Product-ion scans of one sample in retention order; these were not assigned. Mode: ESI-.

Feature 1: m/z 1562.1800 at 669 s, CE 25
STRONG, 50-100%: 281.250 | MEDIUM, 10-50%: 255.234; 269.250; 728.564; 758.573 | WEAK, 0-10%: 267.234; 282.254; 283.266; 295.265; 464.318

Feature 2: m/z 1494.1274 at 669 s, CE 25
STRONG, 50-100%: 327.234; 331.265; 774.547 | MEDIUM, 10-50%: 283.244; 446.307; 464.316; 750.546 | WEAK, 0-10%: 305.251; 436.284; 775.551

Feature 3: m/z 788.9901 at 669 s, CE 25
STRONG, 50-100%: 281.250 | MEDIUM, 10-50%: 282.253; 728.563 | WEAK, 0-10%: 253.218; 255.234; 446.306; 464.317; 729.567

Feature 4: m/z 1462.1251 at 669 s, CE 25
STRONG, 50-100%: 279.233; 281.250; 742.541 | MEDIUM, 10-50%: 253.218; 255.234; 283.265; 716.531 | WEAK, 0-10%: 254.221; 480.310; 743.550

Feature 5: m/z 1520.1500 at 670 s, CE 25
STRONG, 50-100%: 327.234; 774.547 | MEDIUM, 10-50%: 283.244; 328.237; 331.265; 464.317; 775.547; 776.556 | WEAK, 0-10%: 284.247; 446.304

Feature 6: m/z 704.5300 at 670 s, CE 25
STRONG, 50-100%: 255.234 | WEAK, 0-10%: 227.202; 269.250; 448.322; 466.332

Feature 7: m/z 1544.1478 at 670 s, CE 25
STRONG, 50-100%: 327.234; 774.547 | MEDIUM, 10-50%: 279.234; 281.249; 283.242; 464.318 | WEAK, 0-10%: 229.196; 280.238; 446.307; 743.545

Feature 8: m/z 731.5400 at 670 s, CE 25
STRONG, 50-100%: 255.234; 256.237 | MEDIUM, 10-50%: 281.250; 282.253 | WEAK, 0-10%: 269.250; 270.253; 283.256; 475.342; 492.348; 493.351

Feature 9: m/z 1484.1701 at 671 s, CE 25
STRONG, 50-100%: 255.234; 704.564 | WEAK, 0-10%: 254.883; 466.334; 481.288; 566.468; 764.575

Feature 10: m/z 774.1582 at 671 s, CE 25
STRONG, 50-100%: 327.234 | MEDIUM, 10-50%: 283.244; 446.306; 464.317 | WEAK, 0-10%: 140.011; 177.165; 196.039; 229.196

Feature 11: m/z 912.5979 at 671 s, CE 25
STRONG, 50-100%: 112.985 | WEAK, 0-10%: 82.112; 207.047; 407.392; 533.580; 571.882; 643.213

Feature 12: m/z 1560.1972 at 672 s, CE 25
STRONG, 50-100%: 255.234; 281.249; 754.578 | MEDIUM, 10-50%: 327.235; 730.578 | WEAK, 0-10%: 281.215; 282.253; 301.903; 755.581; 774.543

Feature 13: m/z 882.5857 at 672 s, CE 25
STRONG, 50-100%: 255.234; 281.249; 305.250; 333.281; 359.297; 822.606 | MEDIUM, 10-50%: 112.985; 307.265; 309.281 | WEAK, 0-10%: 279.234

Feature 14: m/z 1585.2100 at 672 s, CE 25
STRONG, 50-100%: 255.235; 281.250; 303.234 | MEDIUM, 10-50%: 282.252; 329.248; 441.942; 730.573; 754.582; 755.586; 779.582

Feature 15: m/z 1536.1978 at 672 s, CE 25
STRONG, 50-100%: 255.234; 730.578 | MEDIUM, 10-50%: 281.250 | WEAK, 0-10%: 256.237; 282.253; 492.347; 728.560; 729.569; 731.585; 790.608

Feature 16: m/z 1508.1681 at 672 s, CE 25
STRONG, 50-100%: 255.234; 281.250; 704.566; 728.562 | MEDIUM, 10-50%: 464.317; 702.547; 730.580 | WEAK, 0-10%: 301.951; 446.306; 764.580

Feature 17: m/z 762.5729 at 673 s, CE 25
STRONG, 50-100%: 255.234 | MEDIUM, 10-50%: 329.250; 702.547 | WEAK, 0-10%: 253.218; 285.261; 315.235; 446.305; 450.300; 464.317

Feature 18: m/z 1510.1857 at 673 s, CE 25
STRONG, 50-100%: 255.234 | MEDIUM, 10-50%: 281.249; 704.563; 730.579 | WEAK, 0-10%: 256.237; 282.254; 466.332; 492.349; 705.567; 764.580

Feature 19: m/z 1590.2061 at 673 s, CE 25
STRONG, 50-100%: 255.234; 281.250; 730.577; 784.589 | MEDIUM, 10-50%: 295.265 | WEAK, 0-10%: 267.234; 282.252; 309.280; 327.233; 775.552

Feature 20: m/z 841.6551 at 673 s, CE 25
STRONG, 50-100%: 781.624 | MEDIUM, 10-50%: 168.043; 305.248 | WEAK, 0-10%: 78.958; 303.233; 304.236; 306.253; 327.234; 420.263; 754.559

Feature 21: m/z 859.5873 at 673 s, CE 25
STRONG, 50-100%: 112.985 | WEAK, 0-10%: 94.857; 113.988; 282.253; 305.250; 306.253; 307.257; 400.390; 784.857; 799.604

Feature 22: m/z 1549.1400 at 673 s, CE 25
STRONG, 50-100%: 327.234; 774.548 | MEDIUM, 10-50%: 255.234; 281.250; 283.243; 328.238; 446.310; 464.319; 775.551 | WEAK, 0-10%: 229.196

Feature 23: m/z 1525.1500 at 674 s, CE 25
STRONG, 50-100%: 305.249 | MEDIUM, 10-50%: 109.854; 255.234; 281.250; 306.252; 331.266; 332.272; 436.287; 585.248; 724.537

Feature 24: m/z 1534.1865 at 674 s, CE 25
STRONG, 50-100%: 255.234; 281.250 | MEDIUM, 10-50%: 704.560; 728.564; 730.579; 754.583 | WEAK, 0-10%: 253.219; 327.234; 464.318; 788.571

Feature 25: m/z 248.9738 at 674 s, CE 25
STRONG, 50-100%: 248.974 | WEAK, 0-10%: 88.043; 138.859; 189.180

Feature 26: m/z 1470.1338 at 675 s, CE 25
STRONG, 50-100%: 305.250 | MEDIUM, 10-50%: 436.285; 724.532 | WEAK, 0-10%: 306.253; 331.266; 418.276; 725.537; 750.547

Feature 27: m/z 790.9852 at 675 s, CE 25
STRONG, 50-100%: 255.234; 281.250; 730.578 | MEDIUM, 10-50%: 731.583 | WEAK, 0-10%: 256.237; 282.253; 466.332; 474.337; 492.348

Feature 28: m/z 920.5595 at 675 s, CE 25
STRONG, 50-100%: 174.956 | MEDIUM, 10-50%: 146.961; 301.947 | WEAK, 0-10%: 92.039; 118.966; 119.121; 135.090; 150.956; 155.910; 611.662

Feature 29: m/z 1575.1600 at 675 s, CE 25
STRONG, 50-100%: 281.249; 327.233; 774.552; 775.546 | MEDIUM, 10-50%: 188.026; 215.446; 283.243; 328.238; 351.542; 464.314

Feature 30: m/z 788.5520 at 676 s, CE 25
STRONG, 50-100%: 281.250 | MEDIUM, 10-50%: 253.218; 255.234; 728.563 | WEAK, 0-10%: 152.995; 283.266; 419.259; 446.307; 464.317; 701.518

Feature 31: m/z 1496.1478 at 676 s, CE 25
STRONG, 50-100%: 305.250; 331.266; 750.548 | MEDIUM, 10-50%: 436.285 | WEAK, 0-10%: 301.901; 303.234; 306.252; 462.301; 724.534; 776.562

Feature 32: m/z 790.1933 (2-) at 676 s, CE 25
STRONG, 50-100%: 281.249; 730.579 | MEDIUM, 10-50%: 255.234 | WEAK, 0-10%: 466.332; 492.348

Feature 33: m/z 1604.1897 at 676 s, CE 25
STRONG, 50-100%: 112.985 | MEDIUM, 10-50%: 281.249; 730.577 | WEAK, 0-10%: 79.602; 101.374; 255.233; 305.248; 671.867; 796.591; 798.575

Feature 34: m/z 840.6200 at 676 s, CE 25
STRONG, 50-100%: 303.234 | MEDIUM, 10-50%: 305.249; 307.265; 780.593 | WEAK, 0-10%: 152.996; 283.265; 331.266; 419.259; 494.362; 753.552

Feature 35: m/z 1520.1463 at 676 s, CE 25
STRONG, 50-100%: 327.234; 774.548 | MEDIUM, 10-50%: 283.244; 464.317 | WEAK, 0-10%: 78.958; 229.197; 281.248; 305.249; 446.305; 775.552

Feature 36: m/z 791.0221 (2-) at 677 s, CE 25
STRONG, 50-100%: 255.234; 281.250; 730.579; 731.582 | MEDIUM, 10-50%: 282.253 | WEAK, 0-10%: 253.218; 256.237; 448.322; 466.332; 492.349

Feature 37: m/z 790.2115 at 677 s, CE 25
STRONG, 50-100%: 281.250; 730.579 | MEDIUM, 10-50%: 255.234 | WEAK, 0-10%: 253.218; 448.320; 466.332

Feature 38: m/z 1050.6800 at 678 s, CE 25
STRONG, 50-100%: 1050.679 | WEAK, 0-10%: 76.949; 115.310; 151.023; 161.216; 173.311

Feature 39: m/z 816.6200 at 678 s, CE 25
STRONG, 50-100%: 281.250 | MEDIUM, 10-50%: 756.594 | WEAK, 0-10%: 474.336; 492.348

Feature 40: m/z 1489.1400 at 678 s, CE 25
STRONG, 50-100%: 279.234; 281.250 | MEDIUM, 10-50%: 280.238; 282.253; 283.265; 307.265; 742.544; 743.548 | WEAK, 0-10%: 255.235; 308.272

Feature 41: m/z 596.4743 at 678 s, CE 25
STRONG, 50-100%: 271.211; 550.522 | MEDIUM, 10-50%: 255.233; 294.281; 296.242; 301.952; 358.243 | WEAK, 0-10%: 280.264; 310.274; 543.115

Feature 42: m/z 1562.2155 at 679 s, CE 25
STRONG, 50-100%: 281.250 | MEDIUM, 10-50%: 255.234; 730.579; 756.595 | WEAK, 0-10%: 253.218; 282.253; 466.335; 492.348; 731.586; 790.599

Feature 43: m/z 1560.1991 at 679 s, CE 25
STRONG, 50-100%: 281.249 | MEDIUM, 10-50%: 255.235; 279.234; 307.265; 730.579; 754.576 | WEAK, 0-10%: 155.271; 180.815; 728.570; 756.590

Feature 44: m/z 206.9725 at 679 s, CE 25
STRONG, 50-100%: 162.983 | MEDIUM, 10-50%: 118.992; 206.973

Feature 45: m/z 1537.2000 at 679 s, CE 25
STRONG, 50-100%: 281.250; 730.579; 731.582 | MEDIUM, 10-50%: 255.234; 282.253 | WEAK, 0-10%: 253.217; 256.237; 466.331; 790.601; 791.606

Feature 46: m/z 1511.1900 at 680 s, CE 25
STRONG, 50-100%: 255.234; 281.249; 704.558; 705.571; 731.575 | MEDIUM, 10-50%: 251.367; 256.238; 282.255; 730.581; 914.003

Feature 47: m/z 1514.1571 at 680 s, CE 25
STRONG, 50-100%: 279.234; 281.250; 307.265 | MEDIUM, 10-50%: 255.235; 283.266; 742.545; 768.555 | WEAK, 0-10%: 142.611; 261.652; 309.282

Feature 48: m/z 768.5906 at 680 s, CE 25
STRONG, 50-100%: 281.250; 307.265 | MEDIUM, 10-50%: 279.234 | WEAK, 0-10%: 140.011; 196.038; 305.249; 309.281; 319.265; 333.281; 478.296

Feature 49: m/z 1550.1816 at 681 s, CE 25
STRONG, 50-100%: 281.250; 357.282 | MEDIUM, 10-50%: 255.235; 305.250; 358.282; 730.581; 744.563; 776.564; 777.560; 778.573

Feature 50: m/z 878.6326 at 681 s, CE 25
STRONG, 50-100%: 327.235; 357.282; 818.612 | MEDIUM, 10-50%: 187.774; 195.921; 283.242; 508.379; 518.189

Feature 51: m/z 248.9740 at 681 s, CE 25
STRONG, 50-100%: 248.974 | WEAK, 0-10%: 112.985; 213.697

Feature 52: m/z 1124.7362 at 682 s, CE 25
STRONG, 50-100%: 89.024; 101.024; 143.035; 161.045; 179.056; 221.068; 1078.728 | MEDIUM, 10-50%: 113.024; 301.951; 592.571

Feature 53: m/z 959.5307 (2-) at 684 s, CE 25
STRONG, 50-100%: 87.008; 290.090 | MEDIUM, 10-50%: 142.051; 291.093; 301.952; 959.536 | WEAK, 0-10%: 126.056; 327.458; 1135.316; 1151.872

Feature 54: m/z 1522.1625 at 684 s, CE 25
STRONG, 50-100%: 357.282; 776.563 | MEDIUM, 10-50%: 255.234; 269.251; 281.250; 303.235; 305.251; 327.235; 716.569; 730.581

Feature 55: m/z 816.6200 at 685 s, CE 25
STRONG, 50-100%: 281.250 | MEDIUM, 10-50%: 756.594 | WEAK, 0-10%: 307.265; 474.335; 492.348

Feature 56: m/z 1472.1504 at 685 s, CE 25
STRONG, 50-100%: 255.234; 281.250; 700.532 | WEAK, 0-10%: 256.236; 282.253; 305.249; 436.286; 462.305; 701.536; 726.548

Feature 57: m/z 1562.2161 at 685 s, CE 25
STRONG, 50-100%: 281.250 | MEDIUM, 10-50%: 255.235; 329.250; 730.578; 756.598 | WEAK, 0-10%: 283.265; 305.250; 307.265; 492.351; 792.556

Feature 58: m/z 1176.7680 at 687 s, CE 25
STRONG, 50-100%: 89.024; 101.024; 161.045; 179.056; 221.067; 1130.767 | MEDIUM, 10-50%: 113.024; 143.034; 263.077; 644.605

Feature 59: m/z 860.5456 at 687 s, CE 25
STRONG, 50-100%: 112.985; 283.266; 329.250; 792.559 | MEDIUM, 10-50%: 281.250; 285.261; 528.668 | WEAK, 0-10%: 89.024; 480.316; 524.260

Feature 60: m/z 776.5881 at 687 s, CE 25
STRONG, 50-100%: 255.234; 269.250; 357.281; 716.563 | MEDIUM, 10-50%: 283.243; 303.235; 327.235; 329.250; 464.316; 466.333

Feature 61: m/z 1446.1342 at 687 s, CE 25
STRONG, 50-100%: 281.250; 700.532 | MEDIUM, 10-50%: 255.234 | WEAK, 0-10%: 282.254; 418.275; 436.285; 462.304; 674.517; 701.537

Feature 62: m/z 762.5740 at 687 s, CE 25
STRONG, 50-100%: 255.234 | MEDIUM, 10-50%: 253.218; 329.250; 450.301; 702.547 | WEAK, 0-10%: 158.910; 285.260; 301.902; 432.290; 464.316

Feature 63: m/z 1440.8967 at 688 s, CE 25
STRONG, 50-100%: 87.008; 290.090 | MEDIUM, 10-50%: 113.023; 255.235; 281.250; 301.895; 700.527; 766.233; 824.381; 1440.901

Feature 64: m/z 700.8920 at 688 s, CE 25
STRONG, 50-100%: 281.250 | MEDIUM, 10-50%: 255.234; 282.253 | WEAK, 0-10%: 256.236; 418.275; 436.285

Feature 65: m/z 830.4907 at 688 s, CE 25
STRONG, 50-100%: 281.250 | MEDIUM, 10-50%: 520.237; 770.573; 830.488 | WEAK, 0-10%: 255.234; 279.234; 355.266; 411.210; 506.330; 546.251

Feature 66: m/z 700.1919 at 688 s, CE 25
STRONG, 50-100%: 281.250 | MEDIUM, 10-50%: 255.234 | WEAK, 0-10%: 418.274; 436.285

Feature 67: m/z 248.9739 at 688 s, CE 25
STRONG, 50-100%: 248.974

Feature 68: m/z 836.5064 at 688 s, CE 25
STRONG, 50-100%: 281.250; 305.250 | MEDIUM, 10-50%: 255.234; 283.265; 307.266; 700.531; 768.555 | WEAK, 0-10%: 196.038; 301.903; 790.507

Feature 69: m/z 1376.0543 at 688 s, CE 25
STRONG, 50-100%: 255.233; 281.250 | MEDIUM, 10-50%: 436.281; 674.518; 700.533 | WEAK, 0-10%: 227.203

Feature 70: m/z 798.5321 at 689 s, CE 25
STRONG, 50-100%: 281.250 | MEDIUM, 10-50%: 267.234; 269.250; 283.266; 284.268; 305.250; 306.253; 307.257; 730.541 | WEAK, 0-10%: 295.266

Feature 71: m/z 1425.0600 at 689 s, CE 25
STRONG, 50-100%: 281.250 | MEDIUM, 10-50%: 255.234; 282.253; 700.530; 701.536 | WEAK, 0-10%: 256.238; 301.954; 436.286; 437.283; 1425.050

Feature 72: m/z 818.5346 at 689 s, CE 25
STRONG, 50-100%: 281.249; 303.234; 758.594 | MEDIUM, 10-50%: 255.234; 282.253; 283.258; 307.265; 308.268; 309.273; 750.546

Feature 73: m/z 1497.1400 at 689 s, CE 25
STRONG, 50-100%: 281.250; 303.234 | MEDIUM, 10-50%: 255.233; 282.253; 304.237; 305.250; 700.528; 701.532; 750.546; 751.552

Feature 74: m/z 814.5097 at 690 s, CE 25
STRONG, 50-100%: 279.234; 281.250; 307.265; 754.578 | WEAK, 0-10%: 305.251; 446.306; 464.316; 490.334; 492.350; 814.517

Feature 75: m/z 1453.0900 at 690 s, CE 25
STRONG, 50-100%: 281.249; 303.234 | MEDIUM, 10-50%: 255.234; 282.253; 304.238; 464.316; 700.532; 701.534; 750.548; 751.550

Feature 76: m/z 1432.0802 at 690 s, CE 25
STRONG, 50-100%: 281.250 | MEDIUM, 10-50%: 267.234; 700.531; 730.542 | WEAK, 0-10%: 253.217; 255.233; 269.249; 282.254; 283.265; 436.285

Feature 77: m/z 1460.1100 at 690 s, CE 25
STRONG, 50-100%: 281.250 | MEDIUM, 10-50%: 255.234; 282.252; 700.530 | WEAK, 0-10%: 283.257; 295.265; 436.288; 701.538; 726.548; 757.564

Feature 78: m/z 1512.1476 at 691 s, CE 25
STRONG, 50-100%: 281.250 | MEDIUM, 10-50%: 255.233; 700.531 | WEAK, 0-10%: 253.218; 281.215; 303.233; 418.276; 436.283; 602.931; 1036.980

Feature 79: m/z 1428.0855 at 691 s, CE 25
STRONG, 50-100%: 281.249 | MEDIUM, 10-50%: 700.531; 726.547 | WEAK, 0-10%: 253.219; 255.234; 436.284; 462.302

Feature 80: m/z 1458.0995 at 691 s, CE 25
STRONG, 50-100%: 281.250 | MEDIUM, 10-50%: 295.266; 700.530 | WEAK, 0-10%: 253.218; 255.235; 267.233; 436.287; 726.549; 730.544; 756.558

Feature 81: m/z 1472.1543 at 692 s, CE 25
STRONG, 50-100%: 281.250 | MEDIUM, 10-50%: 700.531 | WEAK, 0-10%: 253.218; 255.234; 282.255; 305.250; 436.284; 462.297; 701.536; 726.547

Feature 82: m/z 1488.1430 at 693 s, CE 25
STRONG, 50-100%: 281.250 | MEDIUM, 10-50%: 700.531 | WEAK, 0-10%: 253.218; 255.234; 282.254; 436.284; 726.546

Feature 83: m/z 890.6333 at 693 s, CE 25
STRONG, 50-100%: 355.266 | MEDIUM, 10-50%: 311.276; 339.330; 492.347; 830.616 | WEAK, 0-10%: 152.995; 301.902; 329.252; 375.826; 475.321

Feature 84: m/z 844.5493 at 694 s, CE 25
STRONG, 50-100%: 293.250; 784.592 | MEDIUM, 10-50%: 281.249; 283.265; 295.266; 307.265; 329.250; 776.564 | WEAK, 0-10%: 279.235; 308.270

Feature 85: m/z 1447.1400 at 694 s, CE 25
STRONG, 50-100%: 281.249 | MEDIUM, 10-50%: 282.253; 700.535; 701.531 | WEAK, 0-10%: 253.219; 255.235; 338.028; 436.284; 726.556; 887.405

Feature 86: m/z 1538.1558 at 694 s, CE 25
STRONG, 50-100%: 303.234 | MEDIUM, 10-50%: 281.249; 329.250; 464.316; 750.547 | WEAK, 0-10%: 259.244; 305.249; 446.310; 726.548; 776.564

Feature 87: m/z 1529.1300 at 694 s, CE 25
STRONG, 50-100%: 281.250; 303.234; 329.251 | MEDIUM, 10-50%: 282.255; 304.237; 330.251; 464.317; 751.557; 776.557; 777.566

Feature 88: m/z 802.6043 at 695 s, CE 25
STRONG, 50-100%: 281.250; 742.578 | MEDIUM, 10-50%: 295.265; 329.250; 357.281; 383.298 | WEAK, 0-10%: 253.218; 255.235; 309.281; 478.334

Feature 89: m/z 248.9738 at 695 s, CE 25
STRONG, 50-100%: 248.974

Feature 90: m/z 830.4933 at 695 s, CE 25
STRONG, 50-100%: 770.630 | MEDIUM, 10-50%: 168.043; 281.249 | WEAK, 0-10%: 78.958; 520.236; 769.627; 830.487

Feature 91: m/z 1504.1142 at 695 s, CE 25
STRONG, 50-100%: 281.250; 329.250 | MEDIUM, 10-50%: 303.234; 464.317; 726.550; 776.567 | WEAK, 0-10%: 207.046; 289.347; 304.238; 788.417

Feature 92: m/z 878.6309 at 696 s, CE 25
STRONG, 50-100%: 327.235; 818.609 | MEDIUM, 10-50%: 255.234; 281.251; 283.243; 309.282; 329.249; 357.282; 508.375; 772.592

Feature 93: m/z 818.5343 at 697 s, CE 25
STRONG, 50-100%: 281.249; 303.234; 758.593 | MEDIUM, 10-50%: 269.249; 279.233; 280.237; 282.253; 307.266; 308.267; 750.549

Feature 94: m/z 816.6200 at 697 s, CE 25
STRONG, 50-100%: 279.234; 281.250; 307.266; 756.594 | WEAK, 0-10%: 152.996; 283.265; 419.257; 492.350; 494.363; 729.550

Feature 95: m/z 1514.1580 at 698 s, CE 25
STRONG, 50-100%: 281.250 | MEDIUM, 10-50%: 726.547 | WEAK, 0-10%: 282.253; 307.266; 444.287; 462.301; 700.531

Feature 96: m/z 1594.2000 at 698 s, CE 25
STRONG, 50-100%: 255.234; 746.575; 772.588 | MEDIUM, 10-50%: 281.249; 283.265; 309.281 | WEAK, 0-10%: 508.343; 744.605; 745.606; 773.590

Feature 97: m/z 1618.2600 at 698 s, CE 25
STRONG, 50-100%: 769.626; 770.630 | MEDIUM, 10-50%: 168.043; 281.250; 743.608; 744.610 | WEAK, 0-10%: 78.958; 255.235; 283.265; 772.587

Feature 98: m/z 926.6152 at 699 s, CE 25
STRONG, 50-100%: 112.985 | WEAK, 0-10%: 242.108; 271.940; 301.903

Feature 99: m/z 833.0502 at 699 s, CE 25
STRONG, 50-100%: 281.250 | MEDIUM, 10-50%: 255.234; 282.253; 283.265; 309.281; 772.589; 773.593 | WEAK, 0-10%: 256.237; 284.268; 508.343

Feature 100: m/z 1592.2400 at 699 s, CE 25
STRONG, 50-100%: 281.250; 743.610; 744.613 | MEDIUM, 10-50%: 168.043; 255.234; 283.265; 770.628; 772.589 | WEAK, 0-10%: 769.629; 773.589

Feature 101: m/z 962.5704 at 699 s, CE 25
STRONG, 50-100%: 174.956; 916.678 | MEDIUM, 10-50%: 89.024; 101.024; 113.024; 119.034; 146.961; 161.045; 179.056; 592.569

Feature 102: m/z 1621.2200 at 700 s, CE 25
STRONG, 50-100%: 281.250; 772.589; 773.593 | MEDIUM, 10-50%: 255.234; 282.253; 283.265; 309.281 | WEAK, 0-10%: 256.237; 284.269; 508.343

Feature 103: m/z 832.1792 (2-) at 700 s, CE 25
STRONG, 50-100%: 281.250; 772.590 | MEDIUM, 10-50%: 255.234; 283.265 | WEAK, 0-10%: 309.281; 508.343

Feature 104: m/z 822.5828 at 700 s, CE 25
STRONG, 50-100%: 281.250 | MEDIUM, 10-50%: 255.233; 283.266; 309.282; 772.592 | WEAK, 0-10%: 213.200; 305.249; 508.341; 605.838; 631.235

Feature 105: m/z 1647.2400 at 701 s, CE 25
STRONG, 50-100%: 281.250 | MEDIUM, 10-50%: 282.253; 283.265; 309.281; 772.589; 773.592; 798.605; 799.608 | WEAK, 0-10%: 255.234; 310.284

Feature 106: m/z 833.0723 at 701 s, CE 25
STRONG, 50-100%: 281.250 | MEDIUM, 10-50%: 282.253; 283.265; 772.589; 773.592 | WEAK, 0-10%: 168.043; 255.234; 284.269; 309.281; 508.344

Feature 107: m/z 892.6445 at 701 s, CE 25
STRONG, 50-100%: 355.266; 832.625 | MEDIUM, 10-50%: 311.275; 494.367 | WEAK, 0-10%: 273.987; 301.950; 801.227

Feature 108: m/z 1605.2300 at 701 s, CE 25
STRONG, 50-100%: 281.249 | MEDIUM, 10-50%: 282.254; 283.265; 301.899; 307.265; 308.271; 756.588; 757.599; 772.590; 773.595

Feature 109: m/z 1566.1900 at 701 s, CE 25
STRONG, 50-100%: 281.249; 303.234; 329.250; 718.572; 752.563; 778.577 | MEDIUM, 10-50%: 255.234; 301.879; 307.264; 772.603

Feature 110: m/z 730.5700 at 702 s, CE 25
STRONG, 50-100%: 281.250 | MEDIUM, 10-50%: 253.218; 255.234; 267.234; 282.253; 283.261; 730.570 | WEAK, 0-10%: 269.248; 295.266; 466.334

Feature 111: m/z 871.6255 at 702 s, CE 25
STRONG, 50-100%: 112.985 | MEDIUM, 10-50%: 305.212; 305.248; 306.253; 319.266; 320.268; 735.027; 811.613; 815.310 | WEAK, 0-10%: 234.108

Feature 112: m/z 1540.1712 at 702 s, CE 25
STRONG, 50-100%: 281.249; 303.233; 307.265; 726.547; 752.564 | MEDIUM, 10-50%: 279.234; 751.548 | WEAK, 0-10%: 304.237; 331.266; 462.300

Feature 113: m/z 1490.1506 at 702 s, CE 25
STRONG, 50-100%: 281.250 | MEDIUM, 10-50%: 253.218; 255.234; 282.253; 702.546 | WEAK, 0-10%: 254.222; 438.300; 700.535; 701.533; 703.558

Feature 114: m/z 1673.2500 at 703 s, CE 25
STRONG, 50-100%: 281.250 | MEDIUM, 10-50%: 282.253; 309.281; 798.607; 799.610 | WEAK, 0-10%: 168.043; 224.071; 301.951; 310.284; 534.362

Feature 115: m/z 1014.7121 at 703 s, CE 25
STRONG, 50-100%: 89.023; 968.708 | MEDIUM, 10-50%: 101.024; 113.024; 119.034; 143.034; 161.045; 179.056; 644.599; 806.671

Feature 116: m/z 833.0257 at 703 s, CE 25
STRONG, 50-100%: 281.250 | MEDIUM, 10-50%: 282.253; 283.265; 772.589 | WEAK, 0-10%: 168.042; 255.234; 284.269; 309.281; 508.344; 773.592

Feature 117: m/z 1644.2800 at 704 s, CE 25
STRONG, 50-100%: 795.641; 796.646 | MEDIUM, 10-50%: 168.043; 281.249 | WEAK, 0-10%: 78.958; 283.265; 769.625; 770.628; 772.595; 773.589

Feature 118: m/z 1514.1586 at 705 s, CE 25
STRONG, 50-100%: 279.234; 281.249; 307.265; 726.548 | MEDIUM, 10-50%: 253.219; 700.532 | WEAK, 0-10%: 281.214; 281.282; 436.288; 446.309

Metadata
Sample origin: Homo sapiens
Mass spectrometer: ABI Sciex 6600 TripleTOF
Material: Cultured cells
Strain: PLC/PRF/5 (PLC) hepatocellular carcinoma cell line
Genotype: circLARP2 knockout
This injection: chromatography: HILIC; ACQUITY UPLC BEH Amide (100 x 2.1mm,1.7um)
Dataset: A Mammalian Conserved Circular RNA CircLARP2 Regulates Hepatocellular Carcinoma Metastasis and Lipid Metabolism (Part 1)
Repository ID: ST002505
